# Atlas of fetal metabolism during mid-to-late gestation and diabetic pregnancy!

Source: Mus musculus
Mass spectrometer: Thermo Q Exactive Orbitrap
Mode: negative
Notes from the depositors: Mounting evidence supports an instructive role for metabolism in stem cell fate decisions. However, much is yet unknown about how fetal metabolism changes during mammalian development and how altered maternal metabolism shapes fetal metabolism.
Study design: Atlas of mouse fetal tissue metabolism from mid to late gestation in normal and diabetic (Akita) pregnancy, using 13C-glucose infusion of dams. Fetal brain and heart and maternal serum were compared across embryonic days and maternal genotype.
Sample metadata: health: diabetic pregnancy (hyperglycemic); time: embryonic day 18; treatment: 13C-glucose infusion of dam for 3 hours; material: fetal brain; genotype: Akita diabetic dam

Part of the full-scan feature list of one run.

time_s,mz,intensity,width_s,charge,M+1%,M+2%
641,180.5204,1.9e4,21,-,-,-
641,114.0179,1.8e4,81,-,-,-
641,310.9670,1.8e4,14,-,-,-
641,520.9068,1.7e4,14,-,-,-
641,421.0742,1.5e4,14,-,-,-
641,254.8744,1.3e4,87,-,-,-
644,112.0106,1.1e5,24,-,-,-
644,182.8968,9.8e4,17,-,-,-
644,213.0005,5.8e4,24,-,-,-
644,230.9987,4.8e4,24,-,-,-
644,212.9882,4.3e4,28,-,-,-
644,366.0253,2.4e4,28,-,-,-
644,310.9777,2.1e4,27,-,-,-
644,252.9808,2.1e4,20,-,-,-
644,234.9828,1.9e4,27,-,-,-
644,88.0104,1.7e4,17,-,-,-
644,215.0079,1.6e4,31,-,-,-
644,213.9918,1.5e4,14,-,-,-
644,259.9699,1.3e4,83,-,-,-
648,604.0681,1.4e5,20,1,50,-
648,262.0561,1.3e5,17,-,-,-
648,118.9501,8.7e4,184,-,-,-
648,191.0258,5.7e4,31,-,-,-
648,606.0746,4.8e4,17,-,-,-
648,607.0780,4.1e4,17,1,47,-
648,610.0883,2.7e4,17,-,-,-
648,180.9510,2.6e4,159,-,-,-
648,193.0326,1.9e4,17,-,-,-
648,191.0327,1.7e4,20,-,-,-
648,161.9924,1.3e4,110,-,-,-
651,175.0236,2.1e5,21,1,7,-
651,205.0341,1.3e5,17,-,-,-
651,191.0467,6.7e4,21,-,-,-
651,252.9235,6.1e4,63,-,-,-
651,152.9256,4.2e4,130,-,-,-
651,234.9127,2.1e4,96,-,-,-
651,193.0538,2.0e4,24,-,-,-
651,211.1053,1.9e4,24,-,-,-
651,330.9006,1.5e4,49,-,-,-
651,276.8943,1.5e4,38,-,-,-
651,398.9542,1.5e4,24,-,-,-
651,209.0085,1.4e4,14,-,-,-
654,360.9697,7.8e4,52,1,16,-
654,189.1234,7.4e4,21,-,-,-
654,341.9977,7.2e4,28,1,29,17
654,345.0079,6.0e4,24,-,-,-
654,404.1298,5.3e4,17,-,-,-
654,136.9607,4.7e4,168,-,-,-
654,190.9876,4.3e4,31,-,-,-
654,244.0455,3.1e4,21,-,-,-
654,251.4689,2.3e4,21,-,-,-
654,264.0175,2.0e4,14,-,-,-
654,458.9471,2.0e4,45,-,-,-
654,220.8987,1.7e4,83,-,-,-
654,278.9198,1.4e4,93,-,-,-
658,182.9895,1.1e5,52,-,-,-
658,481.9759,5.2e4,24,-,-,-
658,525.0176,4.6e4,21,-,-,-
658,251.0407,4.1e4,24,-,-,-
658,184.9870,3.6e4,59,-,-,-
658,171.0740,2.0e4,31,-,-,-
658,235.0449,1.3e4,14,-,-,-
661,484.0475,9.3e4,17,1,35,22
661,94.9915,6.9e4,87,-,-,-
661,231.5322,6.1e4,17,-,-,-
661,286.0672,3.0e4,14,-,-,-
661,328.0574,2.9e4,113,-,-,-
661,189.0721,2.1e4,21,-,-,-
661,560.0421,2.1e4,14,-,-,-
661,402.0547,1.9e4,14,-,-,-
661,326.0595,1.7e4,17,-,-,-
661,205.0499,1.6e4,24,-,-,-
661,271.0218,1.5e4,21,-,-,-
661,582.0250,1.4e4,14,-,-,-
661,161.0920,1.4e4,24,-,-,-
661,227.0698,1.4e4,21,-,-,-
665,305.0471,5.4e4,28,-,-,-
665,238.9095,2.0e4,73,-,-,-
665,368.9981,1.8e4,25,-,-,-
665,364.9836,1.6e4,45,-,-,-
665,432.9694,1.5e4,14,-,-,-
665,145.0128,1.4e4,83,-,-,-
668,182.9349,1.2e5,14,-,-,-
668,422.0865,1.1e5,17,1,21,-
668,370.0195,9.1e4,25,1,14,-
668,182.9970,3.5e4,80,-,-,-
668,432.1247,3.4e4,17,-,-,-
668,338.0477,2.8e4,28,-,-,-
668,94.9690,2.1e4,118,-,-,-
668,297.9717,1.7e4,76,-,-,-
668,161.0077,1.4e4,14,-,-,-
672,158.9427,8.9e4,87,-,-,-
672,411.0885,3.7e4,63,-,-,-
675,192.9184,4.3e4,83,-,-,-
675,248.0227,3.0e4,32,-,-,-
675,320.9772,2.9e4,17,-,-,-
675,286.0124,2.7e4,80,-,-,-
675,184.9357,2.4e4,31,-,-,-
675,187.1191,1.8e4,31,-,-,-
675,260.8916,1.5e4,70,-,-,-
679,235.9527,5.3e4,59,-,-,-
679,333.0782,2.3e4,17,-,-,-
679,116.9815,2.2e4,28,-,-,-
679,301.0540,1.2e4,21,-,-,-
682,159.1125,1.0e5,24,-,-,-
682,302.0509,6.7e4,21,-,-,-
682,168.9897,4.9e4,24,-,-,-
682,279.0720,3.4e4,24,-,-,-
682,199.1051,2.3e4,21,-,-,-
682,139.0056,1.8e4,79,-,-,-
682,382.9516,1.6e4,49,-,-,-
682,217.1033,1.5e4,21,-,-,-
682,233.0810,1.4e4,17,-,-,-
682,356.8970,1.3e4,93,-,-,-
682,243.0953,1.3e4,17,-,-,-
682,161.8926,1.3e4,25,-,-,-
682,314.8470,1.2e4,25,-,-,-
682,184.9260,1.2e4,35,-,-,-
686,240.8699,1.6e5,28,-,-,-
686,238.8692,1.1e5,28,-,-,-
686,237.8703,1.0e5,28,-,-,-
686,234.8712,8.9e4,28,-,-,-
686,242.8720,6.1e4,28,-,-,-
686,236.8694,5.8e4,28,-,-,-
686,239.8706,5.7e4,28,-,-,-
686,316.8465,2.8e4,28,-,-,-
686,318.8471,2.8e4,28,-,-,-
686,162.8919,2.7e4,28,-,-,-
686,160.8912,1.9e4,25,-,-,-
686,159.8926,1.9e4,24,-,-,-
686,312.8485,1.8e4,25,-,-,-
686,156.8936,1.6e4,24,-,-,-
686,317.8475,1.3e4,17,-,-,-
686,158.8918,1.3e4,14,-,-,-
689,173.0079,2.3e5,21,1,7,-
689,182.8975,8.5e4,58,-,-,-
689,601.0083,4.3e4,17,1,23,-
689,237.0066,3.2e4,17,-,-,-
689,184.8935,2.8e4,54,-,-,-
689,315.8475,1.9e4,28,-,-,-
689,622.9905,1.6e4,17,-,-,-
689,164.8941,1.2e4,25,-,-,-
693,182.9460,4.0e4,38,-,-,-
693,206.9487,3.5e4,76,-,-,-
693,182.9818,3.3e4,55,-,-,-
693,497.0642,2.6e4,14,-,-,-
693,229.9532,1.8e4,73,-,-,-
696,521.9816,1.7e5,35,1,11,-
696,543.9490,8.4e4,28,1,26,15
696,74.9923,5.3e4,146,-,-,-
696,136.9482,4.6e4,100,-,-,-
696,271.4722,4.3e4,28,-,-,-
696,182.9789,4.0e4,45,-,-,-
696,134.9716,3.3e4,70,-,-,-
696,310.9013,2.6e4,59,-,-,-
696,272.0181,1.7e4,66,-,-,-
696,132.9829,1.4e4,56,-,-,-
696,142.9617,1.4e4,59,-,-,-
696,565.9319,1.4e4,18,-,-,-
696,184.9427,1.4e4,32,-,-,-
696,274.9057,1.3e4,66,-,-,-
700,196.9277,3.8e4,80,-,-,-
700,138.9401,3.8e4,83,-,-,-
700,208.9337,2.8e4,66,-,-,-
700,244.9050,2.1e4,56,-,-,-
700,264.9076,2.0e4,56,-,-,-
700,236.9206,1.9e4,73,-,-,-
700,214.9385,1.7e4,90,-,-,-
700,158.9746,1.6e4,73,-,-,-
700,240.8890,1.4e4,70,-,-,-
700,234.9205,1.3e4,34,-,-,-
703,156.9417,1.3e5,76,-,-,-
703,232.9237,1.2e5,69,-,-,-
703,182.9371,1.1e5,45,-,-,-
703,140.9642,9.4e4,66,-,-,-
703,222.9142,7.0e4,66,-,-,-
703,140.9767,6.3e4,83,-,-,-
703,250.9470,6.2e4,76,-,-,-
703,250.0359,5.6e4,96,-,-,-
703,166.9560,5.3e4,93,-,-,-
703,180.9569,5.2e4,59,-,-,-
703,224.9147,5.0e4,76,-,-,-
703,204.9121,5.0e4,59,-,-,-
703,176.9409,4.2e4,97,-,-,-
703,254.9185,3.4e4,63,-,-,-
703,246.9290,3.1e4,52,-,-,-
703,194.9391,2.6e4,69,-,-,-
703,258.8910,2.1e4,77,-,-,-
703,202.9417,2.1e4,92,-,-,-
703,485.1971,1.8e4,20,-,-,-
703,174.9166,1.8e4,97,-,-,-
703,150.9367,1.4e4,80,-,-,-
703,280.9038,1.4e4,46,-,-,-
703,154.9584,1.4e4,80,-,-,-
703,292.8908,1.4e4,45,-,-,-
703,172.9161,1.4e4,80,-,-,-
707,122.9661,1.7e5,86,-,-,-
707,323.1450,1.1e5,27,1,13,-
707,188.9381,1.1e5,73,-,-,-
707,228.9310,4.7e4,63,-,-,-
707,298.9126,3.4e4,76,-,-,-
707,314.8855,2.4e4,52,-,-,-
707,345.1269,2.3e4,24,-,-,-
707,268.0705,2.2e4,70,-,-,-
707,148.9605,2.0e4,63,-,-,-
707,290.0284,1.8e4,73,-,-,-
707,294.9036,1.8e4,70,-,-,-
707,182.9257,1.7e4,53,-,-,-
707,194.9511,1.5e4,66,-,-,-
707,143.9142,1.5e4,100,-,-,-
707,320.8947,1.5e4,59,-,-,-
707,313.9302,1.4e4,45,-,-,-
707,312.9016,1.3e4,52,-,-,-
710,173.9563,1.0e5,69,1,15,-
710,184.9666,9.0e4,109,-,-,-
710,182.9914,8.7e4,34,-,-,-
710,174.9534,6.9e4,69,-,-,-
710,328.9241,5.9e4,82,-,-,-
710,220.9353,2.7e4,89,-,-,-
710,290.8931,2.3e4,34,-,-,-
710,350.8595,1.9e4,37,-,-,-
710,233.9233,1.8e4,66,-,-,-
710,153.0655,1.7e4,24,-,-,-
710,155.9456,1.4e4,62,-,-,-
714,272.8825,1.2e5,41,-,-,-
714,206.0456,7.0e4,96,-,-,-
714,258.9202,4.2e4,93,-,-,-
714,184.9886,3.6e4,34,-,-,-
714,321.0136,1.9e4,13,-,-,-
717,154.9459,1.4e5,69,-,-,-
717,285.0374,6.7e4,23,-,-,-
717,196.9021,3.8e4,37,-,-,-
717,309.0523,3.1e4,23,-,-,-
717,281.0212,3.0e4,26,-,-,-
717,351.0088,2.9e4,23,-,-,-
717,357.0257,2.8e4,20,-,-,-
717,343.0624,2.8e4,76,-,-,-
717,327.0307,1.9e4,20,-,-,-
717,305.0363,1.7e4,17,-,-,-
717,199.0966,1.4e4,133,-,-,-
717,690.0566,1.3e4,17,-,-,-
720,203.0875,1.6e5,23,1,11,15
720,219.0652,1.6e5,23,-,-,-
720,117.9272,1.1e5,34,-,-,-
720,291.0544,7.3e4,20,-,-,-
720,287.0382,6.7e4,23,-,-,-
720,306.1662,6.4e4,23,-,-,-
720,243.0804,5.7e4,23,-,-,-
720,244.1657,3.9e4,27,-,-,-
720,267.0358,3.6e4,17,-,-,-
720,385.0149,3.4e4,13,-,-,-
720,265.0447,3.1e4,23,-,-,-
720,269.0602,3.0e4,23,-,-,-
720,238.1076,2.8e4,86,-,-,-
720,453.1238,2.6e4,17,-,-,-
720,476.1439,2.4e4,20,-,-,-
720,381.2020,2.4e4,36,-,-,-
720,307.0281,2.1e4,17,-,-,-
720,201.0868,1.7e4,20,-,-,-
720,437.1465,1.6e4,13,-,-,-
720,117.0906,1.3e4,414,-,-,-
720,427.0072,1.3e4,13,-,-,-
724,229.0795,1.7e5,20,1,6,-
724,331.1828,1.2e5,20,1,19,-
724,251.0616,1.0e5,17,-,-,-
724,145.1148,9.4e4,13,-,-,-
724,154.0607,8.6e4,20,-,-,-
724,145.0921,8.1e4,10,-,-,-
724,241.0852,7.6e4,20,-,-,-
724,118.0495,7.6e4,27,-,-,-
724,145.0909,7.4e4,13,-,-,-
724,269.0724,6.9e4,20,-,-,-
724,347.1601,6.8e4,20,-,-,-
724,353.1772,6.8e4,17,-,-,-
724,433.1431,6.4e4,17,-,-,-
724,146.0939,6.3e4,16,-,-,-
724,291.2030,6.2e4,13,-,-,-
724,371.1750,5.7e4,20,-,-,-
724,223.0869,5.5e4,23,-,-,-
724,397.0393,5.4e4,17,-,-,-
724,413.1309,5.2e4,17,-,-,-
724,356.1852,5.1e4,17,-,-,-
724,419.1486,4.9e4,17,-,-,-
724,114.9326,4.8e4,37,-,-,-
724,293.1752,4.4e4,41,-,-,-
724,243.0742,4.2e4,17,-,-,-
724,334.1407,4.0e4,17,-,-,-
724,351.1819,4.0e4,16,-,-,-
724,411.1489,3.9e4,17,-,-,-
724,427.1264,3.4e4,17,-,-,-
724,281.0301,3.3e4,17,-,-,-
724,145.0896,3.2e4,17,-,-,-
724,397.1666,3.0e4,13,-,-,-
724,118.9254,2.8e4,34,-,-,-
724,245.0536,2.8e4,20,-,-,-
724,212.0878,2.6e4,23,-,-,-
724,340.1827,2.6e4,13,-,-,-
724,459.2771,2.4e4,13,-,-,-
724,455.1259,2.4e4,13,-,-,-
724,301.0643,2.4e4,17,-,-,-
724,379.0415,2.1e4,17,-,-,-
724,100.9322,2.1e4,17,-,-,-
724,199.0687,2.0e4,13,-,-,-
724,515.2469,2.0e4,13,-,-,-
724,94.9690,2.0e4,77,-,-,-
724,308.0983,1.9e4,13,-,-,-
724,433.1304,1.8e4,17,-,-,-
724,201.0636,1.7e4,13,-,-,-
724,145.0858,1.6e4,16,-,-,-
724,165.0630,1.6e4,17,-,-,-
724,138.9861,1.6e4,252,-,-,-
724,303.0121,1.5e4,20,-,-,-
724,499.2695,1.4e4,13,-,-,-
724,143.0811,1.3e4,17,-,-,-
724,104.0338,1.3e4,23,-,-,-
724,137.0342,1.3e4,374,-,-,-
727,195.9046,1.6e5,37,-,-,-
727,145.0772,1.1e5,10,-,-,-
727,115.9192,7.5e4,17,-,-,-
727,245.0226,5.9e4,17,-,-,-
727,192.9103,5.8e4,37,-,-,-
727,182.9968,3.8e4,52,-,-,-
727,457.0186,3.6e4,16,-,-,-
727,184.9530,2.7e4,73,-,-,-
727,345.0589,2.4e4,20,-,-,-
727,156.0653,2.1e4,359,-,-,-
727,201.0323,2.1e4,13,-,-,-
727,188.0918,1.8e4,23,-,-,-
727,170.0810,1.7e4,295,-,-,-
727,274.8799,1.3e4,30,-,-,-
727,184.9468,1.3e4,51,-,-,-
730,94.9915,1.1e5,69,-,-,-
730,462.0023,8.0e4,16,-,-,-
730,304.0665,7.0e4,16,-,-,-
730,510.1162,5.2e4,13,-,-,-
730,526.0939,5.0e4,16,-,-,-
730,286.0563,4.3e4,13,-,-,-
730,483.9840,3.6e4,16,-,-,-
730,144.0651,1.3e4,374,-,-,-
733,364.0251,2.4e5,32,-,-,-
733,440.0198,1.5e5,29,-,-,-
733,111.0072,1.4e5,10,-,-,-
733,320.2093,1.4e5,16,-,-,-
733,182.9881,1.2e5,32,-,-,-
733,488.1354,8.3e4,19,1,30,-
733,490.1235,7.3e4,19,-,-,-
733,504.1133,6.2e4,19,-,-,-
733,386.0070,4.5e4,35,-,-,-
733,184.9858,4.1e4,46,-,-,-
733,553.1315,4.0e4,29,-,-,-
733,209.0081,3.9e4,19,-,-,-
733,461.9881,3.8e4,29,-,-,-
733,380.0001,3.5e4,32,-,-,-
733,365.0144,2.3e4,39,-,-,-
733,125.0593,1.4e4,109,-,-,-
733,118.9027,1.4e4,374,-,-,-
733,169.0854,1.2e4,33,-,-,-
737,685.0955,1.8e5,19,1,22,-
737,320.0865,1.4e5,19,-,-,-
737,531.1483,1.1e5,26,1,17,-
737,182.9546,1.1e5,123,-,-,-
737,701.0611,7.9e4,19,-,-,-
737,302.0653,7.3e4,23,-,-,-
737,194.0286,6.9e4,39,-,-,-
737,707.0748,5.1e4,19,-,-,-
737,723.0414,4.4e4,19,-,-,-
737,302.0739,3.1e4,19,-,-,-
737,205.1586,2.0e4,69,-,-,-
737,533.1714,2.0e4,12,-,-,-
737,73.6791,1.9e4,12,-,-,-
737,159.5473,1.7e4,16,-,-,-
737,116.9056,1.7e4,90,-,-,-
737,160.0240,1.5e4,72,-,-,-
737,107.0487,1.4e4,198,-,-,-
740,146.0443,2.3e5,19,1,7,-
740,111.0072,2.2e5,16,-,-,-
740,137.5311,1.6e5,19,-,-,-
740,984.1802,1.6e5,12,1,39,-
740,502.0115,1.6e5,23,1,22,-
740,358.0079,1.4e5,26,1,15,-
740,182.9353,1.4e5,39,-,-,-
740,80.0155,1.4e5,19,-,-,-
740,679.0797,1.3e5,19,1,28,-
740,71.2378,1.3e5,12,-,-,-
740,172.0601,1.3e5,19,-,-,-
740,284.0402,1.1e5,19,-,-,-
740,380.0278,9.3e4,19,-,-,-
740,196.0602,9.0e4,23,-,-,-
740,324.0749,7.3e4,19,1,33,-
740,665.0893,7.1e4,16,-,-,-
740,150.5207,7.1e4,16,-,-,-
740,423.0379,6.7e4,26,-,-,-
740,173.0077,6.1e4,23,-,-,-
740,761.0887,5.7e4,19,-,-,-
740,73.6802,5.0e4,16,-,-,-
740,184.9317,4.5e4,49,-,-,-
740,129.0275,3.6e4,16,-,-,-
740,852.2164,3.4e4,16,-,-,-
740,362.0173,3.4e4,16,-,-,-
740,783.0664,3.2e4,16,-,-,-
